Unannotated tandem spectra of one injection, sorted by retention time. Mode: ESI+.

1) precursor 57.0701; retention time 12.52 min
mz <- c(53.0025)
intensity <- c(999)

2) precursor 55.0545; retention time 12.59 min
mz <- c(50.5195, 51.6663, 53.0025, 53.0389, 55.0545)
intensity <- c(12, 13, 188, 369, 999)

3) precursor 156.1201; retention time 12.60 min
mz <- c(72.9369, 77.0416, 90.0608, 90.9475, 93.0364, 100.1207, 105.0729, 113.9637, 114.9667, 119.0727, 121.0682, 123.0835, 132.9747, 133.1042)
intensity <- c(53, 113, 23, 29, 84, 22, 999, 70, 51, 24, 27, 35, 26, 380)

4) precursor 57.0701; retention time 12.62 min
mz <- c(53.0025)
intensity <- c(999)

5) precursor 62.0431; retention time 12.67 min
mz <- c(51.6160, 56.7091, 62.0432)
intensity <- c(33, 45, 999)

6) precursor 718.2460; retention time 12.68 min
mz <- c(60.0808, 86.0963, 92.0822, 104.1068, 124.9995, 184.0731, 185.0767, 258.1087, 659.1734, 718.2456)
intensity <- c(12, 48, 15, 120, 12, 999, 19, 14, 12, 107)

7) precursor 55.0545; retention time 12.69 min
mz <- c(52.6134, 53.0025, 53.0137, 53.0389, 55.0545)
intensity <- c(16, 196, 26, 374, 999)

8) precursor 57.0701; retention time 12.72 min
mz <- c(53.0024)
intensity <- c(999)

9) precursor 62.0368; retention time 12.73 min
mz <- c(56.0091, 57.1154, 59.0352, 59.5214, 60.3647, 62.0368)
intensity <- c(49, 53, 52, 60, 53, 999)

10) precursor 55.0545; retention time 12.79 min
mz <- c(52.7446, 53.0025, 53.0389, 55.0545)
intensity <- c(17, 194, 390, 999)

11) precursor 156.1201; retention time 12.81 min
mz <- c(75.0265, 77.0417, 81.0004, 90.9480, 93.0364, 105.0729, 113.9636, 114.9652, 121.0674, 123.0834, 131.9737, 132.9763, 133.1043, 147.1203)
intensity <- c(19, 113, 20, 22, 37, 999, 36, 34, 25, 54, 36, 39, 386, 32)

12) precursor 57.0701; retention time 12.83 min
mz <- c(53.0025)
intensity <- c(999)

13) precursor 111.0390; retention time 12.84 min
mz <- c(55.0545, 56.9649, 57.9351, 67.0543, 68.0495, 69.0699, 77.0128, 78.9984, 83.0490, 88.0041, 93.0698, 97.0094, 106.0148, 109.0274)
intensity <- c(85, 30, 20, 22, 22, 32, 27, 29, 29, 934, 23, 999, 143, 70)

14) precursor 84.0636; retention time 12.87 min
mz <- c(56.0497, 59.0321, 62.0506)
intensity <- c(999, 139, 177)

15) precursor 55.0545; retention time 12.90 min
mz <- c(51.0232, 51.9255, 53.0024, 53.0389, 55.0545)
intensity <- c(21, 10, 158, 368, 999)

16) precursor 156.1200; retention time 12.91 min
mz <- c(72.9370, 77.0416, 84.9010, 87.0627, 93.0366, 105.0729, 113.9636, 114.9649, 121.0676, 123.0838, 131.9741, 132.9765, 133.1042, 147.1198)
intensity <- c(31, 101, 17, 17, 63, 999, 72, 38, 36, 27, 36, 35, 331, 25)

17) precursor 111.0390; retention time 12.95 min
mz <- c(55.0545, 57.9351, 69.0699, 78.9987, 83.0490, 83.0600, 84.0673, 87.0040, 88.0041, 93.0700, 97.0094, 106.0147, 109.0276)
intensity <- c(29, 22, 21, 24, 26, 14, 13, 15, 575, 34, 999, 114, 56)

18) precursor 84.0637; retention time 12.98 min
mz <- c(56.0497, 72.0281)
intensity <- c(999, 199)

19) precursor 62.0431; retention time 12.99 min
mz <- c(61.9851, 62.0369, 62.0432)
intensity <- c(46, 725, 999)

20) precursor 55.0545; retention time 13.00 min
mz <- c(51.8097, 53.0025, 53.0389, 55.0545)
intensity <- c(13, 166, 359, 999)

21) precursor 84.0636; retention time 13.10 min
mz <- c(53.2599, 54.1177, 56.0497, 60.4312)
intensity <- c(153, 164, 999, 175)

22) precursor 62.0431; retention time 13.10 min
mz <- c(50.6277, 62.0432)
intensity <- c(33, 999)

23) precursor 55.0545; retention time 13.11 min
mz <- c(51.0234, 53.0025, 53.0389, 55.0545)
intensity <- c(18, 208, 385, 999)

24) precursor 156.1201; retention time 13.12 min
mz <- c(72.9370, 77.0415, 81.0001, 90.9476, 93.0367, 96.0885, 105.0729, 113.9637, 114.9658, 121.0679, 123.0834, 131.9741, 132.9758, 133.1042)
intensity <- c(39, 100, 28, 35, 44, 38, 999, 52, 64, 36, 39, 51, 45, 348)

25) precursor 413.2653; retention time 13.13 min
mz <- c(77.0968, 128.1191, 184.0732, 189.0161, 259.2052, 262.0375, 301.1387, 319.9459, 319.9837, 413.2644)
intensity <- c(36, 39, 154, 82, 54, 45, 273, 41, 40, 999)

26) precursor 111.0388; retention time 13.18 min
mz <- c(55.0182, 55.0545, 57.9349, 67.0542, 69.0698, 78.9983, 83.0489, 87.0038, 88.0040, 92.0807, 96.0089, 97.0094, 106.0147, 109.0278)
intensity <- c(14, 44, 26, 14, 15, 22, 16, 45, 647, 10, 12, 999, 180, 53)

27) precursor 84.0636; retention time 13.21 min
mz <- c(50.4025, 52.1945, 56.0497)
intensity <- c(113, 134, 999)

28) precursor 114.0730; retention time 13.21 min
mz <- c(55.0544, 55.9346, 68.0495, 71.0289, 72.0806, 72.9370, 73.0467, 73.0648, 80.0342, 86.0711, 90.9475, 91.0572, 104.0819, 108.9581)
intensity <- c(13, 12, 17, 33, 35, 999, 70, 13, 16, 24, 632, 285, 11, 152)

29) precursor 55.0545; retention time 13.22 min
mz <- c(53.0026, 53.0046, 53.0135, 53.0389, 55.0545)
intensity <- c(170, 29, 25, 340, 999)

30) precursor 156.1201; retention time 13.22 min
mz <- c(72.9370, 73.9375, 77.0416, 90.9474, 91.9480, 93.0364, 105.0729, 113.9635, 114.9653, 121.0678, 123.0833, 131.9740, 132.9764, 133.1041)
intensity <- c(80, 53, 109, 64, 36, 52, 999, 138, 126, 37, 28, 79, 117, 393)

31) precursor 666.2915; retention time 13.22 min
mz <- c(60.0809, 86.0963, 104.1068, 184.0730, 185.0759, 258.1097, 648.2753, 666.2889)
intensity <- c(10, 48, 259, 999, 12, 14, 32, 116)

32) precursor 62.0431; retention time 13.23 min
mz <- c(54.2945, 58.1424, 62.0431)
intensity <- c(37, 39, 999)

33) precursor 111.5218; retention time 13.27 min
mz <- c(57.9350, 69.0699, 70.0652, 70.9418, 78.9986, 88.0041, 88.9521, 89.0018, 97.0094, 98.0071, 106.0147, 106.9629, 107.0124, 109.0274)
intensity <- c(41, 22, 23, 350, 21, 866, 201, 599, 999, 662, 156, 61, 125, 41)

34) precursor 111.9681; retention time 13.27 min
mz <- c(59.9303, 68.0495, 70.9418, 70.9579, 79.9965, 88.0042, 88.9522, 89.0018, 97.0096, 98.0071, 106.9628, 107.0123, 110.0253, 111.9682)
intensity <- c(26, 17, 408, 51, 54, 54, 270, 771, 121, 999, 75, 128, 59, 62)

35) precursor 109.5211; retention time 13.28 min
mz <- c(67.0543, 72.9370, 77.9985, 86.0062, 87.0039, 90.9474, 96.0091)
intensity <- c(22, 29, 54, 24, 999, 35, 229)

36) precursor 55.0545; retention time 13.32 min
mz <- c(51.6667, 53.0025, 53.0137, 53.0389, 55.0545)
intensity <- c(40, 244, 47, 494, 999)

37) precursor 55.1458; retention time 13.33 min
mz <- c(51.0233, 53.0025, 53.0389)
intensity <- c(27, 445, 999)

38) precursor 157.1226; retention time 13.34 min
mz <- c(57.9350, 69.0698, 74.9375, 83.0490, 92.9480, 105.0729, 106.0721, 106.0769, 110.9586, 115.9639, 116.9716, 133.9744, 134.1058, 139.1117)
intensity <- c(19, 29, 248, 21, 158, 46, 26, 22, 34, 999, 27, 471, 19, 23)

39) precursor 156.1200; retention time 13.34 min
mz <- c(72.9371, 73.9374, 77.0416, 87.0622, 90.9475, 93.0365, 105.0729, 113.9635, 114.9651, 121.0678, 123.0832, 131.9742, 132.9762, 133.1041)
intensity <- c(158, 58, 97, 28, 90, 55, 999, 161, 171, 26, 32, 92, 132, 352)

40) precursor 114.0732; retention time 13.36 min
mz <- c(55.9345, 72.0807, 72.9370, 73.0466, 86.0711, 90.9475, 91.0572, 108.9581)
intensity <- c(11, 15, 999, 37, 16, 683, 154, 182)

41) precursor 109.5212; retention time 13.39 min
mz <- c(67.0543, 72.9370, 77.9982, 86.0061, 87.0039, 90.9475, 96.0091, 105.0146)
intensity <- c(11, 30, 35, 39, 999, 26, 294, 15)

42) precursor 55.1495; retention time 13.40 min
mz <- c(50.2377, 52.6382, 52.8468, 53.0025, 53.0389)
intensity <- c(96, 112, 102, 426, 999)

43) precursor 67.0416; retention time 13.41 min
mz <- c(53.0024, 65.0388)
intensity <- c(236, 999)

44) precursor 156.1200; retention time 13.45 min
mz <- c(72.9370, 73.9375, 77.0415, 87.0622, 90.9474, 93.0365, 105.0728, 113.9635, 114.9653, 121.0676, 123.0833, 131.9740, 132.9760, 133.1041)
intensity <- c(99, 46, 91, 33, 60, 56, 999, 113, 114, 31, 40, 83, 92, 343)

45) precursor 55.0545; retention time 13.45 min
mz <- c(53.0024, 53.0389, 55.0545)
intensity <- c(129, 384, 999)

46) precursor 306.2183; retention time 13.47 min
mz <- c(71.0854, 81.0696, 85.1011, 86.0962, 95.0853, 104.1065, 155.1426, 181.0256, 184.0733, 240.0988, 247.1454, 260.1723, 270.2792, 306.2185)
intensity <- c(22, 24, 20, 40, 27, 21, 22, 19, 105, 121, 999, 32, 33, 618)

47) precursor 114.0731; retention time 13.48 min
mz <- c(55.9346, 72.0807, 72.9370, 73.0467, 86.0711, 90.9475, 91.0572, 108.9581)
intensity <- c(11, 16, 999, 46, 19, 635, 192, 156)

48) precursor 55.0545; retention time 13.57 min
mz <- c(53.0025, 53.0389, 55.0545)
intensity <- c(161, 334, 999)

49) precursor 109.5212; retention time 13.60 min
mz <- c(67.0542, 72.9369, 74.9974, 77.9985, 86.0062, 87.0039, 90.9474, 96.0091)
intensity <- c(26, 28, 11, 51, 32, 999, 29, 232)

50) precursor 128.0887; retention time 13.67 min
mz <- c(59.0313, 62.9898, 75.0259, 77.0416, 79.0207, 81.0001, 82.0650, 85.0067, 93.0365, 95.0519, 96.9952, 105.0729, 123.0834, 128.0888)
intensity <- c(81, 133, 57, 965, 61, 131, 102, 43, 375, 30, 66, 999, 30, 75)

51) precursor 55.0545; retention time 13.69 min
mz <- c(51.0233, 53.0024, 53.0389, 55.0545)
intensity <- c(31, 179, 402, 999)

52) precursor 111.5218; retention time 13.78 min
mz <- c(55.0545, 57.9350, 69.0699, 70.9418, 78.9988, 79.9963, 88.0041, 88.9522, 89.0018, 97.0094, 98.0071, 106.0147, 107.0123, 109.0274)
intensity <- c(32, 41, 32, 95, 29, 19, 920, 45, 642, 999, 824, 137, 98, 79)

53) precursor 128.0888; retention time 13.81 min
mz <- c(59.0313, 61.0105, 62.9898, 75.0260, 77.0416, 79.0209, 81.0002, 82.0650, 93.0365, 96.9950, 105.0729, 121.0675, 123.0833, 128.0889)
intensity <- c(56, 28, 129, 68, 999, 48, 122, 41, 368, 52, 973, 31, 24, 79)

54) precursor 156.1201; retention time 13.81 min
mz <- c(59.0312, 62.9898, 72.9371, 75.0260, 77.0416, 87.0623, 93.0365, 105.0729, 113.9634, 114.9653, 115.0936, 121.0677, 123.0835, 133.1042)
intensity <- c(14, 13, 16, 14, 110, 32, 45, 999, 19, 16, 19, 32, 34, 344)

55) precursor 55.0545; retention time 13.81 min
mz <- c(53.0025, 53.0389, 55.0545)
intensity <- c(187, 294, 999)

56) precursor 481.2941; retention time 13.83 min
mz <- c(57.0705, 61.0402, 67.0546, 69.0703, 71.0859, 81.0698, 86.0963, 95.0854, 104.1069, 124.9997, 184.0731, 185.0771, 313.2710, 481.2897)
intensity <- c(15, 15, 14, 14, 17, 22, 118, 22, 48, 21, 999, 29, 17, 187)

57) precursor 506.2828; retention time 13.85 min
mz <- c(57.0701, 71.0729, 71.0855, 85.1011, 86.0963, 95.0854, 109.1007, 124.9997, 163.0152, 181.0256, 184.0730, 185.0769, 311.2937, 447.2859)
intensity <- c(36, 40, 37, 25, 999, 28, 21, 158, 246, 85, 458, 23, 30, 454)

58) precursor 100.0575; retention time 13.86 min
mz <- c(59.0314, 61.0106, 62.9899, 75.0260, 77.0053, 77.0416, 79.0209, 81.0002, 88.0041, 93.0365, 95.0158, 95.0522, 96.9951, 100.0576)
intensity <- c(159, 125, 80, 160, 24, 999, 215, 89, 23, 417, 74, 24, 38, 207)

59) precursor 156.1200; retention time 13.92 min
mz <- c(59.0313, 62.9899, 75.0260, 77.0416, 87.0624, 93.0366, 105.0728, 115.0935, 121.0677, 123.0834, 128.0889, 133.1041, 147.1196, 151.1146)
intensity <- c(19, 12, 13, 102, 24, 42, 999, 18, 27, 29, 14, 347, 13, 11)

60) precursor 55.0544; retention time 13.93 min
mz <- c(53.0026, 53.0137, 53.0389, 55.0545)
intensity <- c(151, 27, 355, 999)

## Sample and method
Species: Homo sapiens
This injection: material: serum; method: LC-MS/MS positive, data-dependent MS2 setting IE2
Project: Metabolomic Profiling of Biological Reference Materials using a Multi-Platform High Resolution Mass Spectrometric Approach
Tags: Metabolomics, Biofluid
